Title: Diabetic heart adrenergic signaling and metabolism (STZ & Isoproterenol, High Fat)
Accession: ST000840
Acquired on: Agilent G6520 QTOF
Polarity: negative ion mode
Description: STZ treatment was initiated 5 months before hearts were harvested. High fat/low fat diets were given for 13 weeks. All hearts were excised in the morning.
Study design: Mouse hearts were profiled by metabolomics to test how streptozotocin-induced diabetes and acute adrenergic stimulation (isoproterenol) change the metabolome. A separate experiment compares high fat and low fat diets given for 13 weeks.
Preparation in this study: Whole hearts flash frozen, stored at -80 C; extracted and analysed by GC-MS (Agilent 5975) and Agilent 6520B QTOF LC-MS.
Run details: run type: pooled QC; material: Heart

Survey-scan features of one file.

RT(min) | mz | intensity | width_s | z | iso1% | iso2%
4.04 | 418.278 | 5.3e3 | 17 | 1 | 36 | -
4.05 | 459.278 | 4.9e4 | 15 | 1 | 26 | -
4.05 | 179.046 | 4.3e4 | 25 | - | - | -
4.05 | 367.090 | 3.6e4 | 58 | 1 | 17 | -
4.05 | 581.433 | 1.5e4 | 12 | 1 | 38 | -
4.05 | 816.505 | 1.0e4 | 30 | - | - | -
4.05 | 361.219 | 7.7e3 | 20 | - | - | -
4.07 | 215.022 | 6.2e4 | 69 | - | - | -
4.07 | 463.307 | 5.8e3 | 16 | 1 | 44 | -
4.09 | 283.251 | 1.6e6 | 16 | 1 | 21 | 2
4.09 | 267.220 | 5.1e4 | 15 | 1 | 21 | -
4.10 | 277.205 | 7.5e5 | 13 | 1 | 19 | -
4.10 | 269.236 | 7.9e4 | 13 | 1 | 20 | -
4.10 | 1084.760 | 1.9e4 | 16 | 1 | 69 | -
4.10 | 1060.760 | 1.7e4 | 16 | 1 | 65 | -
4.10 | 89.019 | 9.6e3 | 35 | - | - | -
4.12 | 769.476 | 3.6e4 | 19 | 1 | 48 | 14
4.12 | 275.189 | 1.4e4 | 11 | 1 | 27 | -
4.12 | 557.434 | 6.5e3 | 10 | 1 | 40 | -
4.12 | 1036.760 | 5.4e3 | 14 | 1 | 66 | 28
4.14 | 255.221 | 5.0e6 | 10 | 1 | 18 | 2
4.14 | 337.296 | 6.3e4 | 17 | 1 | 25 | 4
4.14 | 351.207 | 9.7e3 | 10 | 1 | 31 | -
4.14 | 265.206 | 8.9e3 | 11 | 1 | 21 | -
4.14 | 435.279 | 8.7e3 | 11 | 1 | 32 | 13
4.15 | 1176.198 | 9.5e3 | 10 | 1 | 42 | 11
4.17 | 253.206 | 7.6e5 | 9 | 1 | 17 | -
4.17 | 172.982 | 1.3e4 | 8 | - | - | -
4.17 | 181.062 | 7.1e3 | 73 | 1 | 10 | -
4.19 | 343.213 | 1.4e4 | 16 | 1 | 29 | -
4.19 | 321.030 | 1.2e4 | 8 | 1 | 19 | -
4.20 | 251.190 | 1.5e5 | 10 | 1 | 17 | -
4.20 | 241.205 | 8.2e4 | 11 | 1 | 18 | -
4.20 | 295.215 | 3.1e4 | 8 | 1 | 23 | -
4.22 | 249.174 | 2.5e4 | 12 | 1 | 19 | -
4.22 | 113.017 | 1.0e4 | 67 | - | - | -
4.22 | 239.189 | 9.3e3 | 10 | 1 | 19 | -
4.22 | 555.252 | 8.1e3 | 15 | 1 | 37 | -
4.22 | 345.227 | 5.3e3 | 17 | 1 | 27 | -
4.25 | 311.281 | 4.0e4 | 23 | 1 | 24 | 3
4.27 | 296.122 | 1.9e4 | 30 | 1 | 16 | 5
4.27 | 255.121 | 5.3e3 | 17 | - | - | -
4.29 | 59.010 | 5.7e3 | 64 | - | - | -
4.30 | 227.190 | 3.0e5 | 12 | 1 | 15 | 2
4.30 | 117.067 | 3.0e4 | 36 | - | - | -
4.30 | 319.213 | 2.2e4 | 13 | 1 | 23 | -
4.32 | 225.174 | 7.2e4 | 13 | 1 | 17 | -
4.34 | 405.139 | 9.3e3 | 166 | - | - | -
4.34 | 166.020 | 6.9e3 | 39 | - | - | -
4.35 | 509.268 | 2.0e4 | 19 | 1 | 28 | -
4.35 | 293.198 | 1.0e4 | 21 | - | - | -
4.35 | 511.283 | 7.7e3 | 19 | - | - | -
4.37 | 237.174 | 1.6e4 | 14 | 1 | 18 | -
4.37 | 188.976 | 1.3e4 | 8 | - | - | -
4.39 | 116.065 | 5.0e5 | 35 | - | - | -
4.40 | 267.185 | 1.7e4 | 10 | 1 | 21 | -
4.42 | 223.159 | 4.3e4 | 14 | 1 | 16 | -
4.44 | 310.112 | 2.4e4 | 17 | 1 | 14 | -
4.44 | 507.253 | 2.0e4 | 19 | 1 | 28 | -
4.44 | 213.174 | 1.3e4 | 15 | 1 | 17 | -
4.45 | 351.311 | 5.4e3 | 24 | - | - | -
4.45 | 325.295 | 5.4e3 | 28 | 1 | 26 | -
4.49 | 130.055 | 5.7e4 | 73 | - | - | -
4.50 | 299.243 | 6.3e3 | 17 | 1 | 21 | -
4.50 | 921.601 | 6.0e3 | 34 | 1 | 61 | -
4.50 | 269.113 | 5.6e3 | 26 | - | - | -
4.52 | 341.059 | 5.2e3 | 62 | - | - | -
4.54 | 483.254 | 2.2e4 | 19 | 1 | 27 | 6
4.57 | 243.184 | 7.0e3 | 16 | 1 | 18 | -
4.60 | 200.163 | 6.6e3 | 14 | - | - | -
4.62 | 241.169 | 1.9e4 | 18 | - | - | -
4.63 | 309.161 | 7.7e3 | 15 | - | - | -
4.63 | 190.007 | 5.2e3 | 82 | - | - | -
4.65 | 199.159 | 4.4e4 | 15 | - | - | -
4.65 | 295.214 | 2.6e4 | 18 | 1 | 21 | -
4.65 | 297.230 | 1.3e4 | 21 | 1 | 20 | -
4.72 | 197.144 | 1.1e4 | 16 | - | - | -
4.72 | 364.215 | 5.4e3 | 58 | - | - | -
4.73 | 164.062 | 3.5e4 | 26 | - | - | -
4.75 | 135.023 | 9.4e4 | 26 | 1 | 8 | -
4.75 | 239.153 | 2.9e4 | 16 | 1 | 17 | -
4.77 | 188.010 | 1.4e4 | 85 | 1 | 9 | -
4.78 | 365.326 | 1.5e4 | 27 | 1 | 31 | 5
4.82 | 203.072 | 1.3e4 | 21 | 1 | 15 | -
4.88 | 293.164 | 1.6e4 | 18 | 1 | 20 | -
4.88 | 185.144 | 7.9e3 | 16 | - | - | -
4.97 | 840.514 | 4.4e4 | 105 | 1 | 51 | -
4.97 | 867.538 | 1.3e4 | 101 | - | - | -
4.97 | 339.312 | 1.2e4 | 32 | 1 | 27 | -
4.97 | 271.214 | 5.0e3 | 19 | - | - | -
5.00 | 865.548 | 3.2e4 | 71 | - | - | -
5.00 | 215.153 | 1.0e4 | 18 | 1 | 17 | -
5.00 | 790.510 | 6.9e3 | 97 | - | - | -
5.03 | 935.592 | 5.3e4 | 60 | 1 | 56 | 19
5.03 | 125.010 | 7.9e3 | 39 | - | - | -
5.07 | 842.520 | 2.1e4 | 149 | - | - | -
5.10 | 283.100 | 6.2e4 | 66 | - | - | -
5.10 | 864.545 | 6.0e4 | 70 | - | - | -
5.10 | 436.147 | 6.0e3 | 52 | - | - | -
5.12 | 299.074 | 7.9e3 | 65 | 1 | 15 | -
5.13 | 213.138 | 1.7e4 | 19 | 1 | 15 | -
5.15 | 171.129 | 2.1e4 | 19 | 1 | 13 | -
5.15 | 284.102 | 7.4e3 | 68 | - | - | -
5.17 | 88.034 | 5.1e4 | 75 | - | - | -
5.17 | 112.044 | 9.3e3 | 68 | - | - | -
5.18 | 148.035 | 8.8e3 | 37 | 1 | 11 | -
5.22 | 472.159 | 9.9e3 | 48 | - | - | -
5.31 | 209.084 | 1.1e4 | 22 | - | - | -
5.31 | 890.559 | 4.9e3 | 69 | - | - | -
5.41 | 114.049 | 1.1e4 | 48 | - | - | -
5.43 | 911.592 | 9.8e3 | 40 | - | - | -
5.43 | 1072.599 | 6.5e3 | 28 | 1 | 63 | 35
5.45 | 153.046 | 6.8e3 | 20 | 1 | 12 | -
5.48 | 305.035 | 5.2e3 | 40 | - | - | -
5.50 | 227.117 | 1.4e4 | 21 | - | - | -
5.51 | 267.061 | 3.1e5 | 39 | 1 | 12 | 2
5.53 | 912.595 | 5.2e3 | 42 | - | - | -
5.55 | 157.114 | 6.7e4 | 20 | 1 | 10 | 1
5.55 | 420.107 | 1.7e4 | 33 | 1 | 22 | 4
5.55 | 303.036 | 1.3e4 | 41 | - | - | -
5.56 | 786.479 | 3.5e4 | 62 | - | - | -
5.56 | 291.153 | 1.5e4 | 35 | - | - | -
5.58 | 557.114 | 5.1e3 | 29 | 1 | 30 | -
5.60 | 152.035 | 9.8e3 | 96 | - | - | -
5.63 | 787.482 | 1.8e4 | 65 | - | - | -
5.70 | 325.017 | 1.2e4 | 45 | 1 | 16 | -
5.73 | 428.160 | 1.5e4 | 36 | 1 | 23 | -
5.73 | 221.070 | 8.8e3 | 19 | - | - | -
5.75 | 187.123 | 1.1e4 | 23 | - | - | -
5.85 | 146.073 | 1.8e4 | 65 | 1 | 8 | -
5.85 | 848.550 | 9.5e3 | 52 | 1 | 59 | -
5.85 | 220.107 | 6.3e3 | 59 | - | - | -
5.86 | 179.046 | 1.7e4 | 71 | 1 | 8 | 3
5.86 | 486.117 | 5.2e3 | 38 | - | - | -
5.93 | 59.010 | 5.0e3 | 70 | - | - | -
5.99 | 850.550 | 7.6e3 | 72 | 1 | 55 | -
6.04 | 843.523 | 1.0e4 | 151 | - | - | -
6.11 | 143.099 | 7.2e3 | 24 | - | - | -
6.13 | 817.542 | 1.7e4 | 61 | - | - | -
6.23 | 816.538 | 3.4e4 | 59 | - | - | -
6.24 | 794.502 | 8.3e3 | 66 | - | - | -
6.26 | 770.485 | 1.3e4 | 51 | - | - | -
6.26 | 793.505 | 9.5e3 | 66 | - | - | -
6.29 | 844.538 | 9.3e3 | 84 | - | - | -
6.31 | 818.525 | 2.5e4 | 70 | - | - | -
6.33 | 792.505 | 1.9e4 | 66 | - | - | -
6.36 | 819.526 | 1.2e4 | 71 | - | - | -
6.41 | 820.522 | 5.9e3 | 70 | 1 | 42 | 25
6.43 | 379.071 | 5.7e3 | 124 | - | - | -
6.44 | 845.553 | 5.4e3 | 65 | - | - | -
6.48 | 826.522 | 5.3e3 | 77 | 1 | 48 | -
6.51 | 377.069 | 1.4e4 | 123 | - | - | -
6.66 | 130.049 | 5.2e3 | 59 | - | - | -
6.86 | 643.265 | 5.4e3 | 35 | 1 | 41 | -
6.87 | 982.960 | 1.6e4 | 25 | 1 | 23 | 5
7.02 | 209.996 | 5.4e3 | 27 | 1 | 10 | 10
7.07 | 619.266 | 7.3e4 | 28 | 1 | 34 | 15
7.09 | 180.057 | 2.8e4 | 50 | 1 | 14 | -
7.12 | 771.489 | 7.2e3 | 156 | 1 | 46 | -
7.16 | 745.476 | 4.6e4 | 40 | 1 | 45 | 16
7.24 | 599.298 | 3.4e4 | 24 | 1 | 31 | -
7.32 | 182.003 | 4.4e4 | 16 | - | - | -
7.32 | 149.978 | 6.6e3 | 16 | - | - | -
7.35 | 175.033 | 9.2e3 | 263 | - | - | -
7.39 | 595.267 | 1.2e4 | 23 | - | - | -
7.54 | 572.459 | 1.9e4 | 66 | 1 | 42 | -
7.60 | 574.458 | 7.8e3 | 64 | - | - | -
7.65 | 536.484 | 9.7e3 | 65 | 1 | 42 | -
7.67 | 762.481 | 3.0e4 | 101 | - | - | -
7.74 | 763.484 | 1.5e4 | 101 | - | - | -
7.79 | 869.538 | 8.1e3 | 60 | - | - | -
7.85 | 788.496 | 1.8e4 | 93 | 1 | 50 | -
7.87 | 868.535 | 1.4e4 | 59 | - | - | -
7.90 | 131.063 | 1.7e4 | 15 | 1 | 10 | -
7.90 | 870.535 | 7.2e3 | 55 | 1 | 45 | -
7.97 | 894.562 | 1.4e4 | 56 | 1 | 54 | -
8.05 | 892.575 | 2.2e4 | 62 | 1 | 58 | -
8.08 | 242.164 | 2.1e4 | 16 | 1 | 16 | 3
8.12 | 181.956 | 1.2e4 | 16 | - | - | -
8.22 | 564.976 | 9.7e3 | 16 | 1 | 16 | 23
8.27 | 286.965 | 5.6e3 | 36 | - | - | -
8.30 | 814.998 | 5.5e3 | 18 | 1 | 24 | 37
8.50 | 957.568 | 2.3e4 | 64 | 1 | 56 | 27
8.61 | 117.049 | 1.6e4 | 13 | - | - | -
8.65 | 500.034 | 1.9e4 | 37 | - | - | -
8.66 | 876.062 | 3.2e4 | 32 | 1 | 25 | -
8.66 | 752.053 | 6.0e3 | 36 | 1 | 75 | 16
8.70 | 249.010 | 1.5e5 | 37 | 1 | 8 | -
8.70 | 501.029 | 2.7e4 | 37 | 1 | 15 | 10
8.70 | 1001.074 | 7.0e3 | 29 | 1 | 30 | -
8.71 | 749.054 | 9.1e4 | 33 | 1 | 21 | -
8.71 | 874.066 | 8.8e4 | 31 | - | - | -
8.71 | 624.043 | 4.5e4 | 33 | 1 | 18 | 28
8.71 | 374.021 | 1.8e4 | 38 | - | - | -
8.71 | 1125.089 | 8.9e3 | 26 | 1 | 88 | -
8.73 | 499.032 | 1.3e5 | 37 | - | - | -
8.73 | 1044.988 | 1.0e4 | 34 | - | - | -
8.73 | 79.952 | 7.3e3 | 39 | - | - | -
8.75 | 124.000 | 3.3e6 | 40 | 1 | 4 | 5
8.75 | 251.007 | 1.5e4 | 39 | - | - | -
8.75 | 999.077 | 1.5e4 | 30 | - | - | -
8.76 | 751.052 | 2.8e4 | 34 | - | - | -
8.76 | 1124.088 | 1.4e4 | 29 | - | - | -
8.76 | 106.974 | 6.5e3 | 39 | - | - | -
8.76 | 1186.595 | 6.1e3 | 25 | 1 | 113 | 64
8.78 | 875.067 | 2.2e4 | 32 | - | - | -
8.80 | 1000.078 | 5.2e3 | 30 | - | - | -
8.85 | 897.048 | 8.5e3 | 45 | - | - | -
8.85 | 1023.055 | 6.5e3 | 41 | - | - | -
8.86 | 771.035 | 4.9e4 | 46 | - | - | -
8.86 | 1146.069 | 9.2e3 | 38 | 1 | 48 | -
8.88 | 646.024 | 1.6e4 | 46 | - | - | -
8.88 | 1021.058 | 1.5e4 | 39 | - | - | -
8.88 | 898.044 | 1.2e4 | 43 | 1 | 26 | -
8.90 | 896.047 | 3.2e4 | 43 | - | - | -
8.91 | 773.033 | 1.6e4 | 45 | - | - | -
8.91 | 772.037 | 1.0e4 | 47 | - | - | -
8.93 | 396.002 | 1.0e4 | 54 | 1 | 14 | 16
8.93 | 522.015 | 9.5e3 | 53 | - | - | -
8.98 | 521.013 | 6.8e4 | 51 | - | - | -
8.98 | 523.010 | 1.4e4 | 51 | - | - | -
8.98 | 1043.039 | 9.3e3 | 23 | 1 | 31 | -
8.98 | 190.044 | 9.0e3 | 12 | 1 | 13 | 7
9.00 | 118.044 | 6.8e3 | 40 | - | - | -
9.00 | 794.019 | 5.3e3 | 18 | - | - | -
9.01 | 918.028 | 1.4e4 | 18 | 1 | 25 | 39
9.03 | 795.013 | 8.2e3 | 18 | 1 | 21 | 18
9.05 | 166.008 | 2.6e4 | 12 | - | - | -
9.05 | 793.016 | 2.6e4 | 18 | - | - | -
9.05 | 940.007 | 7.3e3 | 13 | 1 | 26 | 48
9.05 | 1065.019 | 6.5e3 | 12 | 1 | 32 | 46
9.06 | 270.991 | 2.0e5 | 59 | 1 | 7 | 10
9.06 | 668.005 | 7.9e3 | 16 | 1 | 18 | -
9.08 | 542.994 | 4.1e4 | 16 | 1 | 14 | 21
9.08 | 814.997 | 1.6e4 | 12 | 1 | 23 | 30
9.08 | 689.986 | 5.3e3 | 14 | 1 | 19 | -
9.10 | 961.990 | 5.0e3 | 10 | 1 | 26 | 37
9.11 | 417.983 | 4.4e4 | 16 | 1 | 12 | 17
9.13 | 564.976 | 3.2e4 | 12 | 1 | 16 | 21
9.13 | 836.979 | 9.9e3 | 10 | 1 | 23 | 35
9.13 | 983.969 | 5.0e3 | 12 | 1 | 29 | 30
9.15 | 711.967 | 1.4e4 | 11 | 1 | 19 | 32
9.15 | 858.960 | 7.5e3 | 10 | 1 | 26 | 34
9.16 | 196.019 | 9.5e3 | 14 | 1 | 10 | -
9.18 | 439.037 | 2.1e4 | 16 | 1 | 14 | 12
9.18 | 151.993 | 7.5e3 | 12 | 1 | 10 | -
9.19 | 314.026 | 1.0e4 | 27 | 1 | 13 | -
9.19 | 586.029 | 8.4e3 | 13 | 1 | 19 | 18
9.19 | 475.940 | 5.9e3 | 13 | - | - | -
9.23 | 292.045 | 7.8e4 | 22 | 1 | 11 | 6
9.23 | 178.009 | 1.2e4 | 12 | - | - | -
9.23 | 496.994 | 7.0e3 | 15 | - | - | -
9.23 | 607.082 | 5.9e3 | 17 | 1 | 21 | 16
9.24 | 183.953 | 5.5e3 | 35 | - | - | -
9.26 | 131.075 | 2.0e4 | 24 | 1 | 7 | -
9.26 | 181.956 | 1.5e4 | 33 | - | - | -
9.28 | 350.002 | 1.0e4 | 23 | - | - | -
9.28 | 207.033 | 7.0e3 | 5 | - | - | -
9.28 | 628.145 | 5.3e3 | 34 | - | - | -
9.29 | 128.030 | 2.1e4 | 30 | 1 | 8 | -
9.29 | 460.091 | 1.7e4 | 18 | - | - | -
9.29 | 109.034 | 8.0e3 | 27 | - | - | -
9.29 | 518.047 | 7.6e3 | 18 | - | - | -
9.31 | 145.053 | 5.1e5 | 27 | 1 | 6 | 1
9.31 | 127.043 | 5.8e4 | 29 | - | - | -
9.31 | 174.078 | 1.2e4 | 23 | - | - | -
9.31 | 883.506 | 5.4e3 | 89 | - | - | -
9.31 | 482.074 | 5.1e3 | 21 | 1 | 23 | -
9.34 | 342.124 | 5.5e3 | 17 | - | - | -
9.36 | 313.099 | 9.3e4 | 18 | 1 | 14 | 2
9.36 | 539.105 | 7.0e3 | 17 | - | - | -
9.36 | 978.621 | 5.1e3 | 26 | 1 | 63 | -
9.38 | 227.053 | 1.5e4 | 27 | 1 | 12 | -
9.38 | 371.056 | 1.4e4 | 17 | 1 | 15 | 39
9.38 | 481.145 | 1.2e4 | 16 | - | - | -
9.39 | 203.010 | 3.7e4 | 23 | 1 | 8 | 33
9.39 | 335.080 | 2.0e4 | 19 | 1 | 14 | -
9.41 | 167.034 | 7.8e4 | 27 | 1 | 7 | -
9.41 | 503.126 | 6.5e3 | 17 | - | - | -
9.44 | 207.029 | 1.2e4 | 20 | - | - | -
9.44 | 357.062 | 1.1e4 | 19 | 1 | 16 | -
9.46 | 568.247 | 1.2e4 | 17 | - | - | -
9.46 | 124.990 | 1.0e4 | 11 | - | - | -
9.46 | 393.037 | 6.1e3 | 19 | 1 | 14 | -
9.46 | 249.034 | 6.0e3 | 21 | - | - | -
9.49 | 224.991 | 9.1e3 | 24 | 1 | 9 | -
9.58 | 103.034 | 5.4e3 | 20 | - | - | -
9.69 | 122.960 | 9.3e3 | 28 | - | - | -
9.73 | 246.886 | 6.3e3 | 24 | - | - | -
9.74 | 141.009 | 1.6e4 | 58 | - | - | -
9.74 | 228.921 | 5.5e3 | 19 | - | - | -
9.78 | 188.929 | 1.3e4 | 24 | - | - | -
9.79 | 59.010 | 5.8e3 | 52 | - | - | -
9.82 | 104.029 | 6.9e3 | 24 | - | - | -
9.94 | 176.034 | 5.3e3 | 26 | - | - | -
10.04 | 325.093 | 5.2e3 | 31 | 1 | 17 | 8
10.11 | 212.010 | 5.4e3 | 31 | - | - | -
10.12 | 131.039 | 1.3e4 | 27 | 1 | 10 | -
10.19 | 154.053 | 4.3e4 | 33 | - | - | -
10.27 | 747.492 | 8.2e4 | 29 | 1 | 44 | 13
10.27 | 94.919 | 5.6e3 | 29 | - | - | -
10.34 | 92.922 | 7.9e3 | 32 | - | - | -
10.36 | 266.791 | 6.2e3 | 17 | - | - | -
10.37 | 270.786 | 6.5e3 | 18 | - | - | -
10.39 | 868.536 | 1.6e4 | 36 | 1 | 57 | 52
10.39 | 268.788 | 8.9e3 | 18 | - | - | -
10.39 | 134.888 | 5.1e3 | 34 | - | - | -
10.42 | 145.044 | 3.5e4 | 9 | - | - | -
10.42 | 300.026 | 9.1e3 | 10 | - | - | -
10.47 | 845.511 | 9.0e3 | 6 | 1 | 50 | -
10.52 | 246.886 | 5.8e3 | 39 | - | - | -
10.55 | 188.929 | 9.4e3 | 50 | - | - | -
10.64 | 108.984 | 8.6e3 | 17 | 1 | 5 | -
10.65 | 221.000 | 1.2e4 | 17 | 1 | 12 | -
10.65 | 171.018 | 7.8e3 | 17 | - | - | -
10.65 | 192.998 | 5.9e3 | 19 | 1 | 9 | -
10.67 | 187.033 | 1.2e6 | 17 | 1 | 7 | 2
10.67 | 186.036 | 2.9e5 | 17 | - | - | -
10.67 | 114.017 | 2.3e4 | 17 | - | - | -
10.67 | 223.008 | 7.4e3 | 12 | 1 | 9 | -
10.67 | 89.019 | 6.5e3 | 15 | - | - | -
10.67 | 129.010 | 5.1e3 | 23 | - | - | -
10.67 | 87.003 | 4.9e3 | 15 | - | - | -
10.69 | 115.014 | 8.8e4 | 17 | 1 | 4 | 1
10.69 | 1009.994 | 3.1e4 | 15 | 1 | 25 | 6
10.69 | 110.999 | 8.7e3 | 16 | - | - | -
10.69 | 146.974 | 6.6e3 | 14 | - | - | -
10.70 | 922.587 | 7.0e3 | 15 | 1 | 64 | 21
10.70 | 148.976 | 6.4e3 | 16 | - | - | -
10.74 | 103.033 | 5.3e3 | 9 | - | - | -
10.77 | 201.046 | 4.1e4 | 4 | 1 | 9 | -
10.77 | 200.051 | 9.2e3 | 7 | - | - | -
10.80 | 287.046 | 5.7e3 | 8 | - | - | -
10.84 | 189.031 | 2.0e4 | 6 | - | - | -
10.84 | 122.960 | 7.2e3 | 59 | - | - | -
10.85 | 965.968 | 6.1e3 | 10 | 1 | 25 | 5
10.95 | 438.155 | 8.0e3 | 11 | 1 | 26 | -
10.95 | 316.106 | 6.4e3 | 11 | - | - | -
10.97 | 146.074 | 2.4e4 | 12 | 1 | 8 | -
10.97 | 254.067 | 6.8e3 | 11 | - | - | -
10.97 | 437.190 | 5.6e3 | 8 | - | - | -
10.97 | 244.088 | 5.6e3 | 11 | - | - | -
10.97 | 549.154 | 5.5e3 | 9 | 1 | 28 | 9
10.99 | 218.092 | 3.8e5 | 11 | 1 | 10 | 1
10.99 | 322.063 | 1.8e4 | 12 | 1 | 19 | 8
10.99 | 445.182 | 1.5e4 | 8 | 1 | 21 | -
10.99 | 276.049 | 7.7e3 | 10 | - | - | -
10.99 | 88.035 | 7.1e3 | 10 | - | - | -
10.99 | 240.074 | 6.5e3 | 11 | 1 | 15 | -
10.99 | 226.078 | 6.2e3 | 9 | - | - | -
11.10 | 309.098 | 3.4e4 | 11 | 1 | 15 | 7
11.15 | 150.008 | 5.0e3 | 11 | - | - | -
11.17 | 128.027 | 5.2e4 | 10 | 1 | 6 | -
11.38 | 469.082 | 6.1e3 | 37 | 1 | 24 | -
11.45 | 173.094 | 1.4e4 | 28 | 1 | 10 | -
11.45 | 131.074 | 5.0e3 | 29 | - | - | -
11.50 | 217.072 | 1.1e4 | 11 | - | - | -
11.85 | 225.088 | 1.5e4 | 18 | 1 | 15 | -
11.86 | 151.017 | 1.5e5 | 14 | 1 | 7 | 1
11.86 | 108.013 | 8.8e3 | 14 | - | - | -
12.21 | 135.022 | 5.7e4 | 10 | 1 | 5 | 2
12.21 | 279.039 | 5.3e3 | 7 | - | - | -
12.21 | 381.068 | 5.2e3 | 10 | 1 | 21 | -
12.41 | 245.031 | 2.3e4 | 10 | 1 | 8 | 7
12.49 | 746.485 | 7.0e3 | 178 | - | - | -
12.54 | 286.046 | 3.0e4 | 10 | 1 | 12 | 8
12.54 | 166.008 | 9.5e3 | 10 | 1 | 8 | 7
12.56 | 145.089 | 1.6e4 | 31 | 1 | 8 | -
12.64 | 59.010 | 8.7e3 | 112 | - | - | -
12.83 | 220.876 | 1.1e4 | 110 | - | - | -
12.91 | 236.849 | 1.2e4 | 91 | - | - | -
12.91 | 154.910 | 5.1e3 | 56 | - | - | -
13.31 | 324.079 | 6.8e3 | 10 | 1 | 17 | -
13.32 | 138.933 | 5.1e3 | 134 | - | - | -
13.77 | 167.011 | 1.9e4 | 10 | 1 | 8 | -
13.92 | 169.976 | 3.6e4 | 9 | 1 | 5 | 8
13.92 | 154.003 | 1.8e4 | 10 | 1 | 7 | -
13.92 | 378.922 | 6.4e3 | 5 | - | - | -
13.94 | 303.010 | 3.1e4 | 7 | 1 | 12 | 11
13.94 | 114.997 | 1.7e4 | 10 | 1 | 6 | -
13.94 | 287.036 | 1.7e4 | 7 | 1 | 11 | 4
13.94 | 362.947 | 8.2e3 | 7 | 1 | 11 | 16
13.94 | 340.966 | 7.2e3 | 7 | - | - | -
13.94 | 324.992 | 5.8e3 | 8 | - | - | -
13.95 | 132.022 | 2.7e5 | 10 | 1 | 5 | 1
13.95 | 114.012 | 7.8e3 | 9 | - | - | -
13.99 | 354.981 | 1.2e4 | 6 | 1 | 13 | 15
13.99 | 376.962 | 8.1e3 | 7 | 1 | 13 | -
14.00 | 317.025 | 3.4e4 | 8 | 1 | 12 | 11
14.00 | 301.051 | 1.8e4 | 8 | 1 | 12 | -
14.00 | 339.006 | 9.4e3 | 9 | 1 | 12 | -
14.07 | 146.037 | 6.0e5 | 10 | 1 | 6 | 1
14.07 | 128.027 | 8.0e4 | 10 | 1 | 7 | 1
14.07 | 102.049 | 7.1e4 | 10 | 1 | 9 | 1
14.07 | 331.040 | 6.7e4 | 9 | 1 | 12 | 9
14.07 | 315.067 | 3.2e4 | 8 | 1 | 12 | -
14.07 | 368.995 | 2.7e4 | 9 | 1 | 11 | 17
14.07 | 353.021 | 2.1e4 | 9 | 1 | 13 | -
14.07 | 375.002 | 7.2e3 | 10 | 1 | 14 | -
14.07 | 203.993 | 5.1e3 | 12 | 1 | 10 | 39
